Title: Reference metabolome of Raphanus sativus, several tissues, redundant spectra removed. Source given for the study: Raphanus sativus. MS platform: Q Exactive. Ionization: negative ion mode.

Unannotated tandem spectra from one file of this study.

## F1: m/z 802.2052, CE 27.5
>30%: 61.988
10-30%: 285.040, 431.098
<10%: 255.030, 284.033

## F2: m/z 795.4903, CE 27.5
>30%: 309.207
10-30%: 291.197
<10%: 310.210

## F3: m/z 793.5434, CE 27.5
>30%: 61.988

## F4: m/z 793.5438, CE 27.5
>30%: 61.988

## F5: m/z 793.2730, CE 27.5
>30%: 293.212, 621.272
10-30%: 61.988, 281.176, 460.189, 519.202, 622.274
<10%: 59.014, 169.087, 171.103, 172.001, 253.093, 275.200, 461.197, 475.213

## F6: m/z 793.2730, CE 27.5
>30%: 621.272
10-30%: 519.203, 622.275
<10%: 61.988, 172.002, 460.190, 461.198, 475.214

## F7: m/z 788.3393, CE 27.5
>30%: 96.960, 702.339
10-30%: 59.014, 61.988, 744.349, 788.336
<10%: 79.957, 80.965, 703.340

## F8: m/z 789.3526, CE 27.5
>30%: 59.014, 61.988, 141.017
10-30%: 397.135
<10%: 249.186, 331.189, 419.115, 469.063

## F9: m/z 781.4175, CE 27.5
>30%: 329.139
10-30%: 160.053, 175.076, 330.143
<10%: 136.892, 137.025, 150.033, 159.045, 161.061, 163.040, 164.048, 177.056, 178.063

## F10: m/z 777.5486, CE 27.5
>30%: 61.988

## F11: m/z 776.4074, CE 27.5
>30%: 61.988

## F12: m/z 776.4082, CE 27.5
>30%: 61.988

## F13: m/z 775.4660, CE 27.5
>30%: 96.960
<10%: 78.959

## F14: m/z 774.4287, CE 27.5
>30%: 61.988

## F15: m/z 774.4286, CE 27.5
>30%: 61.988

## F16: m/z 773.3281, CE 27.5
>30%: 96.960
10-30%: 78.959, 96.969

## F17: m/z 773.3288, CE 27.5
>30%: 96.960
10-30%: 78.959, 96.969
<10%: 79.957

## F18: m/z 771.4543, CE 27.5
>30%: 183.103, 277.217
10-30%: 59.014
<10%: 184.106, 235.082, 253.093, 278.221

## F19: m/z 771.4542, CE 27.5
>30%: 211.134, 249.186
10-30%: 59.014, 447.223
<10%: 183.103, 183.139, 212.137, 250.189, 253.093, 277.217

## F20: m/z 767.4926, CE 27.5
>30%: 88.988
10-30%: 60.993
<10%: 89.024, 283.061

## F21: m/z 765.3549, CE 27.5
>30%: 88.988
10-30%: 60.993, 89.024

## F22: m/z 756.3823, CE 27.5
>30%: 61.988

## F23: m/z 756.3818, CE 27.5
>30%: 61.988

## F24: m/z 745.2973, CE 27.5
>30%: 96.960
10-30%: 78.959, 96.969
<10%: 61.988

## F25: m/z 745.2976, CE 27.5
>30%: 96.960
10-30%: 78.959, 96.969

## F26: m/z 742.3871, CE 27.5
>30%: 61.988

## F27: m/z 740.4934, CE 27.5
>30%: 61.988

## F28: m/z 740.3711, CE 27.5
>30%: 61.988

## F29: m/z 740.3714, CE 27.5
>30%: 61.988

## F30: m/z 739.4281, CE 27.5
>30%: 183.103, 277.217
10-30%: 59.014, 61.988, 278.220
<10%: 78.959, 235.082, 253.093

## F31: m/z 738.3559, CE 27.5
>30%: 61.988

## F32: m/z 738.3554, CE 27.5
>30%: 61.988

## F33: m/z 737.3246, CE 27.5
>30%: 88.988
10-30%: 60.993
<10%: 89.025

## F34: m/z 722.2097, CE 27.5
>30%: 413.091, 576.151
10-30%: 61.988, 239.035, 269.045, 297.040, 577.154
<10%: 116.051, 199.040, 227.035, 267.030, 296.033, 356.092, 384.088, 414.097

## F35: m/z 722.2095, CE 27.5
>30%: 413.091, 576.151
10-30%: 116.051, 239.035, 269.045, 297.040, 356.092, 414.097, 577.154
<10%: 61.988, 199.040, 227.035, 267.030, 296.033, 384.087

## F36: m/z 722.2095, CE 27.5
>30%: 576.151
10-30%: 116.051, 267.030, 297.041, 412.083, 413.090, 577.155
<10%: 61.988, 96.960, 239.035, 269.045, 285.040, 296.032, 356.092, 384.088, 414.097, 722.206

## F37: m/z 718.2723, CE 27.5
>30%: 59.014, 327.124, 339.124
10-30%: 309.078
<10%: 297.077, 312.101, 324.100, 340.127

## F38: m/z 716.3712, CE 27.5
>30%: 61.988

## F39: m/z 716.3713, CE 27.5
>30%: 61.988

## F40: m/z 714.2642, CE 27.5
>30%: 61.988

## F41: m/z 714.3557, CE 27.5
>30%: 61.988

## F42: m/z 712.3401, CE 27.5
>30%: 61.988

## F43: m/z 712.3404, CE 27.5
>30%: 61.988

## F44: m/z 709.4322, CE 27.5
>30%: 59.014
<10%: 61.988, 391.265, 409.274

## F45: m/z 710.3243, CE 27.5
>30%: 61.988

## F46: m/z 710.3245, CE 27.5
>30%: 61.988

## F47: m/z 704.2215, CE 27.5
>30%: 61.988

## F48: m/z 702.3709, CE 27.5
>30%: 61.988

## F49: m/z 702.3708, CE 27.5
>30%: 61.988

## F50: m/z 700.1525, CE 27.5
>30%: 61.988
<10%: 59.014

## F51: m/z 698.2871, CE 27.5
>30%: 61.988

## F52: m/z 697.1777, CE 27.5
>30%: 59.014

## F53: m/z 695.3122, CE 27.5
>30%: 59.014, 695.311
10-30%: 61.988, 78.959

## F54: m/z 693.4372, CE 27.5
>30%: 59.014
10-30%: 61.988, 78.959, 325.217, 343.227
<10%: 152.996, 180.900, 277.218, 342.221, 593.274

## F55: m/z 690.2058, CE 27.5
>30%: 551.194, 627.210
10-30%: 61.988, 495.168, 628.212
<10%: 481.150, 552.197, 630.212

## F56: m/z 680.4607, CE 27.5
>30%: 61.988

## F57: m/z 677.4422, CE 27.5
>30%: 59.014

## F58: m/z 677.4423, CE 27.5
>30%: 59.014
10-30%: 61.988

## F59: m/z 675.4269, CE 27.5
>30%: 59.014

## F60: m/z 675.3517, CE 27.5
>30%: 59.014
